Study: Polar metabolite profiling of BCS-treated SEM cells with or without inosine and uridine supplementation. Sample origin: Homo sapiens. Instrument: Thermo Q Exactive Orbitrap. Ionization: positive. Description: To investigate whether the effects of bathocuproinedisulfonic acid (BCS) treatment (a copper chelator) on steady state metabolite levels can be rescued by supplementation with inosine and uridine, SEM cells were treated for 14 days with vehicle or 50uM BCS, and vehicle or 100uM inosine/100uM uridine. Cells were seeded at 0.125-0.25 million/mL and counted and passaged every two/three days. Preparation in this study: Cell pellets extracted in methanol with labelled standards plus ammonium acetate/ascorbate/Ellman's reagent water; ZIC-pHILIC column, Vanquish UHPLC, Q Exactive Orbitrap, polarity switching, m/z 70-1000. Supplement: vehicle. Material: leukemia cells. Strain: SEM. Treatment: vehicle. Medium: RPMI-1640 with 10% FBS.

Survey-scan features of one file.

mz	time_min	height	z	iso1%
226.180	9.37	1.5e6	-	-
241.031	9.37	9.3e5	-	-
233.026	9.39	8.6e6	1	7
228.071	9.39	1.1e6	-	-
249.045	9.41	2.3e6	-	-
248.076	9.41	1.9e6	1	10
165.087	9.45	1.5e7	-	-
102.055	9.45	4.4e6	-	-
321.092	9.45	3.7e6	-	-
402.087	9.45	3.6e6	1	16
231.097	9.45	3.2e6	1	10
278.086	9.45	3.2e6	-	-
120.065	9.45	2.3e6	-	-
319.076	9.45	2.3e6	-	-
322.076	9.45	2.1e6	-	-
232.081	9.45	2.0e6	1	11
239.066	9.45	2.0e6	-	-
324.092	9.45	2.0e6	-	-
365.082	9.45	2.0e6	-	-
384.076	9.45	1.9e6	-	-
428.083	9.45	1.6e6	1	13
249.108	9.45	1.5e6	-	-
296.097	9.45	1.5e6	-	-
257.076	9.45	1.5e6	-	-
303.082	9.45	1.3e6	-	-
260.076	9.45	1.3e6	-	-
407.042	9.45	1.2e6	-	-
446.094	9.45	1.2e6	-	-
131.034	9.45	1.1e6	-	-
340.087	9.45	1.1e6	-	-
368.081	9.45	1.1e6	-	-
337.087	9.48	2.5e6	1	12
363.053	9.50	1.2e6	1	16
231.011	9.52	7.4e6	1	8
263.123	9.52	2.9e6	1	11
226.056	9.52	1.2e6	-	-
358.097	9.52	9.6e5	-	-
230.066	9.70	1.4e6	-	-
165.088	9.77	2.2e6	-	-
232.042	9.85	1.3e6	1	7
317.047	9.85	9.6e5	1	11
203.053	9.87	1.7e6	1	6
347.058	9.95	2.1e6	1	8
342.102	10.05	2.0e6	1	11
136.062	10.08	1.2e6	-	-
231.011	10.10	6.9e6	1	7
442.063	10.10	1.7e6	1	17
584.088	10.10	1.4e6	1	16
405.009	10.12	2.3e6	1	10
226.056	10.18	7.2e6	1	6
136.062	10.20	2.0e6	1	6
737.993	10.22	2.5e6	1	31
509.006	10.22	1.6e6	1	28
291.129	10.22	1.1e6	1	11
508.003	10.28	1.4e7	-	-
529.971	10.28	4.0e6	1	25
570.998	10.30	1.9e6	1	28
382.078	10.36	2.8e6	-	-
212.095	10.38	1.1e7	-	-
177.051	10.38	5.2e6	1	6
134.045	10.39	5.5e6	1	5
199.033	10.43	1.8e6	1	6
277.103	10.55	2.2e6	1	11
148.060	10.61	5.5e6	-	-
278.087	10.61	1.5e6	1	9
305.097	10.63	5.1e6	1	11
327.079	10.63	2.6e6	1	11
242.642	10.65	1.4e6	2	25
247.056	11.02	1.0e6	-	-
262.050	11.12	2.2e6	1	4
156.077	11.14	1.6e6	-	-
428.083	11.22	1.8e6	1	13
201.039	11.30	1.6e6	-	-
384.076	11.39	1.1e6	1	15
215.016	11.43	1.1e6	1	7
506.944	11.45	9.0e5	1	25
484.975	11.47	2.1e6	1	10
502.002	11.47	1.3e6	-	-
156.077	11.59	1.7e6	-	-
266.050	11.77	9.7e5	1	9
361.039	11.83	1.1e6	1	15
400.088	11.83	9.2e5	-	-
156.077	11.85	1.9e6	-	-
306.093	11.85	1.8e6	1	12
483.991	11.85	9.6e5	1	12
402.087	11.97	9.8e5	1	13
156.077	12.15	3.2e6	-	-
156.077	12.24	3.7e6	-	-
133.097	12.34	1.7e6	1	7
116.071	12.34	1.1e6	1	5
165.088	12.58	4.3e6	-	-
156.077	12.58	3.8e6	-	-
156.077	12.72	3.7e6	-	-
366.066	12.74	1.4e6	1	14
156.077	12.94	4.0e6	-	-
344.058	13.12	1.2e7	1	12
322.076	13.12	1.2e7	1	12
665.127	13.12	2.4e6	1	24
304.066	13.12	1.3e6	1	13
360.032	13.14	2.0e6	-	-
165.088	13.28	5.1e6	-	-
156.077	13.28	4.4e6	1	7
137.103	13.43	2.1e6	-	-
147.113	13.43	1.6e6	1	6
130.086	13.43	1.5e6	1	7
155.127	13.47	3.8e6	-	-
176.116	13.99	1.2e6	1	7
175.119	14.03	8.0e7	1	7
185.127	14.05	2.1e7	-	-
124.087	14.05	1.6e6	-	-
156.077	15.30	2.5e6	-	-
156.077	15.44	2.4e6	-	-
165.088	15.46	2.9e6	-	-
165.088	15.74	2.6e6	-	-
156.077	16.29	1.9e6	-	-
165.088	16.82	2.4e6	-	-
128.953	16.99	9.8e5	-	-
128.953	17.17	1.6e6	-	-
